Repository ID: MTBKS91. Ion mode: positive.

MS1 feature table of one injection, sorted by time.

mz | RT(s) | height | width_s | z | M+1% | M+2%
949.492 | 950 | 6.0e4 | 16 | 1 | 46 | -
870.433 | 950 | 2.8e4 | 11 | - | - | -
910.464 | 950 | 2.6e4 | 16 | - | - | -
933.518 | 953 | 1.1e5 | 15 | 1 | 50 | 13
853.455 | 953 | 9.4e4 | 15 | 1 | 43 | -
893.487 | 953 | 9.3e4 | 15 | 1 | 45 | 10
106.069 | 953 | 6.5e4 | 4 | - | - | -
909.461 | 953 | 5.1e4 | 16 | - | - | -
569.420 | 953 | 2.7e4 | 7 | - | - | -
335.258 | 954 | 2.7e5 | 7 | 1 | 19 | 2
595.472 | 954 | 1.0e5 | 6 | 1 | 33 | 6
928.563 | 954 | 7.5e4 | 11 | 1 | 49 | 14
888.532 | 954 | 5.2e4 | 8 | 1 | 46 | 13
108.394 | 954 | 5.1e4 | 12 | - | - | -
445.368 | 954 | 3.8e4 | 10 | 1 | 20 | -
489.358 | 954 | 3.2e4 | 7 | 1 | 22 | -
529.389 | 954 | 3.1e4 | 7 | 1 | 29 | -
882.506 | 954 | 3.1e4 | 10 | 1 | 45 | -
108.506 | 954 | 2.7e4 | 8 | - | - | -
146.980 | 956 | 1.5e5 | 15 | - | - | -
106.620 | 956 | 1.0e5 | 8 | - | - | -
106.181 | 956 | 8.2e4 | 6 | - | - | -
968.629 | 956 | 7.2e4 | 6 | 1 | 54 | 15
106.731 | 956 | 5.6e4 | 8 | - | - | -
848.500 | 956 | 3.9e4 | 15 | 1 | 45 | 12
285.298 | 959 | 3.6e4 | 10 | - | - | -
336.326 | 962 | 1.8e5 | 6 | 1 | 20 | 1
869.429 | 962 | 5.6e4 | 16 | - | - | -
631.420 | 962 | 3.5e4 | 6 | 1 | 36 | -
671.412 | 962 | 3.4e4 | 6 | 1 | 30 | -
355.070 | 962 | 3.0e4 | 6 | - | - | -
687.387 | 962 | 2.7e4 | 6 | 1 | 43 | -
144.175 | 963 | 9.2e4 | 10 | - | - | -
629.195 | 963 | 9.1e4 | 6 | - | - | -
268.227 | 963 | 4.6e4 | 6 | 1 | 9 | -
228.196 | 963 | 4.6e4 | 8 | 1 | 10 | -
395.367 | 963 | 2.9e4 | 9 | 1 | 25 | -
130.159 | 966 | 2.1e5 | 6 | - | - | -
115.087 | 966 | 1.2e5 | 9 | - | - | -
146.980 | 967 | 1.2e5 | 9 | - | - | -
172.115 | 967 | 1.1e5 | 7 | 1 | 6 | 2
589.410 | 967 | 8.4e4 | 6 | 1 | 28 | 4
409.183 | 967 | 7.5e4 | 6 | 1 | 15 | 15
317.211 | 967 | 6.7e4 | 12 | 1 | 15 | -
629.402 | 967 | 5.1e4 | 7 | 1 | 33 | -
645.376 | 967 | 4.5e4 | 7 | 1 | 32 | 7
181.122 | 967 | 3.9e4 | 17 | - | - | -
291.195 | 967 | 2.8e4 | 13 | 1 | 11 | -
471.105 | 967 | 2.6e4 | 6 | 1 | 11 | 39
130.159 | 969 | 2.5e5 | 9 | - | - | -
625.465 | 969 | 4.1e4 | 7 | 1 | 28 | 7
641.438 | 969 | 3.1e4 | 7 | 1 | 28 | -
115.087 | 970 | 1.6e5 | 14 | - | - | -
144.982 | 971 | 2.3e5 | 9 | - | - | -
123.100 | 971 | 1.1e5 | 3 | - | - | -
158.154 | 972 | 1.2e5 | 10 | - | - | -
123.100 | 976 | 1.1e5 | 8 | - | - | -
100.076 | 978 | 2.5e5 | 14 | 1 | 4 | -
785.460 | 978 | 1.7e5 | 8 | 1 | 45 | 7
769.486 | 978 | 1.4e5 | 8 | 1 | 43 | 10
146.980 | 978 | 1.2e5 | 14 | - | - | -
679.345 | 978 | 8.0e4 | 7 | 1 | 31 | 4
759.408 | 978 | 7.1e4 | 8 | 1 | 42 | 7
144.175 | 978 | 6.8e4 | 21 | - | - | -
719.376 | 978 | 6.7e4 | 8 | 1 | 37 | 6
743.434 | 978 | 5.5e4 | 8 | 1 | 33 | 8
764.530 | 978 | 5.1e4 | 7 | 1 | 43 | 10
663.371 | 978 | 4.5e4 | 8 | 1 | 32 | 5
703.402 | 978 | 4.2e4 | 8 | 1 | 39 | 8
585.451 | 978 | 3.5e4 | 7 | 1 | 32 | 7
776.232 | 978 | 2.7e4 | 6 | 1 | 57 | -
115.087 | 979 | 1.5e5 | 9 | - | - | -
101.071 | 979 | 6.0e4 | 7 | - | - | -
815.528 | 985 | 3.0e4 | 5 | 1 | 48 | 28
100.076 | 986 | 1.7e5 | 5 | - | - | -
615.498 | 989 | 2.0e5 | 6 | 1 | 42 | 7
893.486 | 989 | 5.1e4 | 8 | 1 | 45 | -
853.455 | 989 | 4.8e4 | 8 | 1 | 38 | -
935.534 | 989 | 4.3e4 | 8 | 1 | 52 | 14
855.471 | 989 | 4.0e4 | 8 | 1 | 38 | 11
106.844 | 989 | 3.4e4 | 8 | - | - | -
895.502 | 989 | 3.2e4 | 8 | 1 | 49 | 14
335.258 | 989 | 3.0e4 | 8 | 1 | 15 | -
106.293 | 989 | 2.7e4 | 7 | - | - | -
909.460 | 989 | 2.6e4 | 10 | - | - | -
149.023 | 990 | 9.5e4 | 4 | - | - | -
149.023 | 995 | 2.5e5 | 5 | 1 | 7 | -
144.175 | 995 | 5.9e4 | 6 | - | - | -
144.982 | 996 | 2.7e5 | 5 | - | - | -
115.087 | 996 | 2.6e5 | 5 | - | - | -
130.159 | 996 | 1.7e5 | 4 | - | - | -
146.980 | 996 | 1.2e5 | 13 | - | - | -
123.100 | 996 | 1.2e5 | 5 | - | - | -
158.154 | 996 | 8.6e4 | 13 | - | - | -
628.346 | 996 | 5.2e4 | 14 | 1 | 22 | 5
279.159 | 996 | 3.4e4 | 7 | 1 | 14 | -
612.372 | 997 | 1.1e5 | 14 | 1 | 26 | 4
714.551 | 998 | 1.8e5 | 16 | 1 | 41 | 10
123.100 | 998 | 8.0e4 | 3 | - | - | -
144.982 | 999 | 2.2e5 | 13 | - | - | -
